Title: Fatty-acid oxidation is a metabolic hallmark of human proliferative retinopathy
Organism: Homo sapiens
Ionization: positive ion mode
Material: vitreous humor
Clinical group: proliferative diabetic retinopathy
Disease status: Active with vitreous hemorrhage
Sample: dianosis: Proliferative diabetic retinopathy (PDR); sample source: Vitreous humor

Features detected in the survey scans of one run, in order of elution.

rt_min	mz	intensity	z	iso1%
6.83	109.092	1.4e5	-	-
6.83	592.222	1.3e5	-	-
6.83	166.090	1.3e5	-	-
6.83	196.118	1.2e5	-	-
6.83	600.272	1.0e5	-	-
6.84	129.134	7.8e5	-	-
6.84	217.094	3.3e5	-	-
6.84	172.133	2.5e5	-	-
6.84	157.110	2.5e5	-	-
6.84	413.212	1.8e5	1	14
6.84	354.075	1.6e5	-	-
6.84	137.087	1.4e5	-	-
6.84	166.090	1.3e5	-	-
6.84	190.086	1.0e5	-	-
6.84	88.076	7.1e5	-	-
6.85	226.045	7.4e5	-	-
6.85	128.128	1.4e5	-	-
6.86	260.106	1.1e6	1	12
6.88	406.132	8.2e5	1	14
6.88	270.170	4.9e5	1	13
6.88	421.156	1.5e5	-	-
6.89	147.044	2.3e5	-	-
6.89	119.049	2.0e5	-	-
6.89	497.089	1.9e5	1	21
6.90	301.285	9.2e5	1	18
6.90	114.091	7.9e5	-	-
6.90	429.101	4.4e5	1	24
6.90	123.044	4.3e5	-	-
6.90	204.063	1.5e5	-	-
6.90	294.033	1.3e5	-	-
6.90	632.157	1.0e5	1	37
6.91	364.121	1.3e6	1	10
6.91	122.096	3.2e5	-	-
6.91	202.069	2.9e5	-	-
6.91	116.107	1.4e5	-	-
6.91	362.020	3.9e5	1	11
6.92	406.046	1.1e5	-	-
6.93	112.039	9.8e4	-	-
6.95	130.098	2.0e5	-	-
6.96	174.149	1.0e6	1	8
6.98	216.923	2.6e5	-	-
6.98	210.058	1.5e5	-	-
6.98	343.296	4.1e5	1	20
6.98	74.097	1.1e5	-	-
6.99	365.278	1.0e6	1	17
7.00	90.977	4.7e5	-	-
7.00	270.978	3.3e5	1	7
7.00	88.112	1.1e5	-	-
7.01	226.951	1.3e6	1	3
7.01	158.154	5.8e5	1	8
7.01	158.964	4.9e5	-	-
7.01	250.178	3.6e5	1	13
7.01	111.055	2.4e5	-	-
7.02	132.102	1.2e6	-	-
7.02	292.133	3.6e5	1	13
7.04	217.107	6.1e5	-	-
7.05	246.091	2.3e5	1	9
7.05	73.065	1.6e5	-	-
7.05	211.119	1.1e5	-	-
7.05	90.091	1.0e6	1	4
7.05	364.121	1.6e5	-	-
7.06	356.067	1.2e5	-	-
7.07	116.082	2.9e5	-	-
7.07	192.040	1.3e5	-	-
7.07	254.009	1.2e5	-	-
7.07	492.174	1.1e5	1	22
7.08	329.142	9.1e5	1	12
7.08	312.041	8.3e5	1	9
7.08	397.130	6.5e5	1	18
7.08	482.219	2.5e5	1	19
7.08	244.053	1.9e5	-	-
7.08	550.207	1.3e5	-	-
7.09	465.117	1.1e5	1	18
7.09	126.066	1.0e5	-	-
7.10	263.197	2.2e5	1	10
7.11	184.108	1.7e5	-	-
7.12	118.065	5.3e5	-	-
7.12	128.143	6.1e5	1	7
7.12	273.254	1.2e5	1	22
7.13	150.128	1.3e6	1	10
7.13	90.977	3.4e5	-	-
7.14	170.027	1.3e5	-	-
7.14	130.109	1.2e5	-	-
7.14	785.653	9.9e4	1	51
7.15	194.022	1.4e6	1	4
7.15	133.032	1.4e6	1	5
7.15	104.053	4.6e5	-	-
7.15	329.997	2.8e5	1	9
7.15	86.060	2.0e5	-	-
7.16	214.141	1.2e6	1	7
7.16	167.093	5.6e5	1	6
7.16	174.149	3.7e5	-	-
7.16	124.112	1.1e5	-	-
7.16	72.081	1.1e5	-	-
7.18	101.071	3.7e5	-	-
7.18	88.076	2.2e5	-	-
7.18	415.086	1.1e5	-	-
7.19	217.107	5.7e5	-	-
7.19	118.065	5.4e5	-	-
7.19	170.096	1.1e5	-	-
7.19	141.000	6.6e5	-	-
7.19	757.622	1.0e5	1	44
7.20	128.082	7.3e5	1	5
7.20	329.142	3.0e5	1	16
7.20	244.053	1.4e5	-	-
7.21	312.041	7.9e5	-	-
7.21	397.130	2.5e5	1	17
7.21	152.071	1.4e5	-	-
7.22	90.977	3.6e5	-	-
7.23	753.589	2.0e5	1	41
7.24	134.118	5.4e5	-	-
7.24	316.248	4.6e5	1	19
7.24	144.102	1.1e5	-	-
7.26	731.607	2.0e5	1	57
7.26	90.977	6.5e5	-	-
7.26	217.107	5.7e5	-	-
7.26	729.591	1.9e5	1	41
7.26	175.071	1.9e5	-	-
7.27	134.118	9.4e5	1	5
7.27	216.923	2.0e5	-	-
7.28	165.113	1.6e6	1	8
7.28	144.982	6.7e5	-	-
7.28	270.978	4.2e5	-	-
7.28	100.076	4.0e5	-	-
7.28	104.107	3.5e5	1	5
7.28	156.100	1.8e5	-	-
7.28	751.573	1.6e5	1	53
7.28	202.069	1.5e5	-	-
7.28	226.069	1.0e5	-	-
7.29	314.233	4.0e5	1	19
7.29	214.141	2.8e5	-	-
7.29	183.074	1.8e5	-	-
7.29	74.097	1.7e5	-	-
7.29	203.053	1.4e5	-	-
7.30	102.128	9.7e5	1	8
7.30	703.575	6.7e5	1	44
7.30	126.066	1.8e5	-	-
7.30	130.086	1.1e5	-	-
7.31	294.939	1.2e6	-	-
7.31	725.557	1.1e6	1	46
7.31	793.544	8.1e5	1	44
7.32	214.141	1.7e6	1	7
7.32	192.159	1.7e6	-	-
7.33	723.541	1.2e5	-	-
7.34	132.003	8.3e5	-	-
7.34	129.052	2.5e5	-	-
7.34	668.869	2.2e5	-	-
7.34	85.648	2.1e5	-	-
7.34	193.131	1.9e5	-	-
7.34	159.192	1.8e5	-	-
7.34	216.923	1.5e5	-	-
7.35	236.071	1.0e6	1	11
7.35	185.115	7.3e5	1	8
7.35	227.341	3.8e5	-	-
7.35	78.094	2.7e5	-	-
7.35	737.359	2.4e5	-	-
7.35	239.089	2.0e5	-	-
7.35	93.203	1.6e5	-	-
7.35	107.727	1.5e5	-	-
7.35	250.051	1.3e5	-	-
7.36	736.857	8.2e5	-	-
7.36	771.352	2.9e5	-	-
7.36	226.565	2.4e5	-	-
7.36	180.007	1.4e5	-	-
7.36	225.300	1.4e5	-	-
7.36	301.141	1.3e5	-	-
7.36	90.730	1.2e5	-	-
7.36	158.737	1.2e5	-	-
7.36	226.561	1.1e5	-	-
7.37	70.540	3.2e5	-	-
7.37	199.991	2.3e5	-	-
7.37	305.157	1.7e5	-	-
7.37	220.167	1.0e5	-	-
7.38	157.084	5.3e5	-	-
7.38	772.856	3.6e5	-	-
7.38	228.621	1.1e5	-	-
7.39	146.092	9.8e4	-	-
7.40	258.168	3.8e5	-	-
7.40	217.105	1.3e5	-	-
7.41	310.201	5.0e5	1	23
7.41	261.131	1.3e5	-	-
7.41	473.089	1.2e5	-	-
7.41	332.183	1.0e5	-	-
7.41	407.116	1.0e5	-	-
7.42	88.076	1.5e6	-	-
7.42	337.113	1.0e6	1	15
7.42	114.091	6.9e5	-	-
7.42	210.053	5.0e5	1	9
7.42	236.186	3.8e5	1	13
7.43	188.071	1.2e6	1	10
7.43	288.217	6.1e5	1	14
7.43	173.078	1.6e5	-	-
7.44	285.100	3.5e5	1	18
7.44	72.081	2.1e5	-	-
7.45	172.094	1.1e5	-	-
7.45	123.092	1.1e5	-	-
7.45	286.090	1.0e5	-	-
7.46	89.079	4.5e5	-	-
7.46	136.048	1.7e5	-	-
7.46	70.065	2.2e5	-	-
